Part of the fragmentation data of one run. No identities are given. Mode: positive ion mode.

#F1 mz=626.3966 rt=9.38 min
major [over 50%] at m/z 626.396.
minor [up to 10%] at m/z 171.059	553.298	215.085	372.394	216.093	623.447	278.221	133.085	188.083.

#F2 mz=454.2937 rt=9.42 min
major [over 50%] at m/z 451.293.
moderate [10 to 50%] at m/z 371.241	304.191	386.744	144.073	277.217	389.715	423.781	415.231	445.282.

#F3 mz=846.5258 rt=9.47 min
major [over 50%] at m/z 846.530.
moderate [10 to 50%] at m/z 842.582	808.023.
minor [up to 10%] at m/z 807.999	271.148	245.127	400.853	133.085	393.170	280.128.

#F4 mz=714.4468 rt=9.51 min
major [over 50%] at m/z 714.447.
minor [up to 10%] at m/z 375.194	711.519	331.169	578.928	708.313	183.095	234.196	712.563	131.064.

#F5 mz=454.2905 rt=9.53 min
major [over 50%] at m/z 276.153	277.207	452.306	451.208	90.060	265.175	451.295.
moderate [10 to 50%] at m/z 264.932	196.112	142.092.

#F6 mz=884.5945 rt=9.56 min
major [over 50%] at m/z 884.594.
moderate [10 to 50%] at m/z 233.186	277.211	868.573	867.575.
minor [up to 10%] at m/z 283.156	89.056	404.945	259.194	481.772.

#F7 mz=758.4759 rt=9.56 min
major [over 50%] at m/z 758.471.
minor [up to 10%] at m/z 479.245	287.144	755.541	754.497	754.831	331.167	155.066	737.496	156.081.

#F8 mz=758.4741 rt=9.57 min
major [over 50%] at m/z 758.473.
minor [up to 10%] at m/z 754.522	243.113	507.284	232.096	419.224	523.268	685.398	259.121	391.190.

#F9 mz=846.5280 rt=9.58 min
major [over 50%] at m/z 846.528.
moderate [10 to 50%] at m/z 567.283	91.050	185.075	212.899	435.220	844.279.
minor [up to 10%] at m/z 825.521	119.087	233.194.

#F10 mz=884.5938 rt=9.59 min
major [over 50%] at m/z 884.591.
moderate [10 to 50%] at m/z 233.187	277.213.
minor [up to 10%] at m/z 137.064	91.073	643.400	260.210	361.233	133.080	226.974.

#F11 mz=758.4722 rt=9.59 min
major [over 50%] at m/z 758.471.
minor [up to 10%] at m/z 754.515	243.118	199.085	755.504	331.183	215.086	685.378	89.061	756.516.

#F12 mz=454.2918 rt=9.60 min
major [over 50%] at m/z 452.299	451.290	389.715	89.062	389.208	434.802.
moderate [10 to 50%] at m/z 155.095	254.139	367.155	452.231.

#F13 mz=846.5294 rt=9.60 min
major [over 50%] at m/z 846.529.
moderate [10 to 50%] at m/z 807.985	843.597	842.561.
minor [up to 10%] at m/z 826.511	216.089	719.185	315.176	229.098	277.208.

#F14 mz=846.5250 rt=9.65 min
major [over 50%] at m/z 846.521.
moderate [10 to 50%] at m/z 199.086	567.298	842.581.
minor [up to 10%] at m/z 89.059	808.003	228.115	611.306	271.126	401.952.

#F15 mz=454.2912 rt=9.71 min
major [over 50%] at m/z 451.287	243.152	389.212	452.289	166.093	405.815.
moderate [10 to 50%] at m/z 380.159	191.095	255.166	188.101.

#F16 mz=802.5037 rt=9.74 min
major [over 50%] at m/z 802.495.
moderate [10 to 50%] at m/z 798.552.
minor [up to 10%] at m/z 140.075	523.267	89.058	353.860	463.258	596.740	642.800	199.088.

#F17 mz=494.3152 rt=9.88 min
major [over 50%] at m/z 494.315.
minor [up to 10%] at m/z 171.064	487.827	421.181	491.306	133.084	489.303	479.359	131.067	188.046.

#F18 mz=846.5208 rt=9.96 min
major [over 50%] at m/z 846.522.
moderate [10 to 50%] at m/z 842.577	843.570.
minor [up to 10%] at m/z 171.065	808.000	203.134	435.226	287.145	713.444	304.926.

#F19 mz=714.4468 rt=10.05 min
major [over 50%] at m/z 714.449.
minor [up to 10%] at m/z 710.500	711.502	243.116	463.245	185.083	287.145	694.461	711.366	605.582.

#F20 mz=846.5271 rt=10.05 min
major [over 50%] at m/z 846.529.
moderate [10 to 50%] at m/z 842.564	243.122.
minor [up to 10%] at m/z 808.032	331.173	507.284	188.141	567.330	189.043	611.324.

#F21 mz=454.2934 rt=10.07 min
major [over 50%] at m/z 452.290	133.082	451.240	166.083	323.053	365.210	451.288.
moderate [10 to 50%] at m/z 271.155	329.913	389.213.

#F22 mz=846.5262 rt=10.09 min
major [over 50%] at m/z 846.530.
moderate [10 to 50%] at m/z 842.555	843.590	844.572	243.120	825.537	808.003.
minor [up to 10%] at m/z 287.130	331.169	639.363.

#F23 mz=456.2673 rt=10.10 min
major [over 50%] at m/z 456.268.
moderate [10 to 50%] at m/z 453.780	248.131	210.106	124.078.
minor [up to 10%] at m/z 253.137	407.203	209.111	329.205	232.128.

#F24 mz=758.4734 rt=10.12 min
major [over 50%] at m/z 758.472.
minor [up to 10%] at m/z 171.058	347.161	685.365	257.141	322.240	232.085	89.058	233.189	755.506.

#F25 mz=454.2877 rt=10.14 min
major [over 50%] at m/z 445.777	451.297	451.223	389.215	445.272	277.212	134.091	243.103	287.184	304.689.

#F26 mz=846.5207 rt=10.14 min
major [over 50%] at m/z 846.529.
moderate [10 to 50%] at m/z 842.569	843.575.
minor [up to 10%] at m/z 807.985	843.524	243.117	436.244	200.097	257.130	199.094.

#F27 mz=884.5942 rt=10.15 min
major [over 50%] at m/z 884.594.
moderate [10 to 50%] at m/z 233.188	277.210	133.083	121.060	757.464	119.082	147.081.
minor [up to 10%] at m/z 259.200	275.775.

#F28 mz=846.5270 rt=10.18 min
major [over 50%] at m/z 846.525.
moderate [10 to 50%] at m/z 842.568.
minor [up to 10%] at m/z 146.067	155.070	551.320	808.000	845.007	89.057	254.975	133.083.

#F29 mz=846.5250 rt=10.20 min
major [over 50%] at m/z 846.524.
moderate [10 to 50%] at m/z 842.586	807.999.
minor [up to 10%] at m/z 199.091	419.227	773.427	843.577	713.433	147.077	320.143.

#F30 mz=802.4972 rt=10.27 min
major [over 50%] at m/z 802.503.
moderate [10 to 50%] at m/z 798.541	171.057.
minor [up to 10%] at m/z 435.222	799.520	344.078	523.258	729.399	199.093	215.084.

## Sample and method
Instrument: maXis 4G
Run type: blank
Dataset: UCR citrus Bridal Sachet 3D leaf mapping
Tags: citrus, orange, HLB, greening, leaf
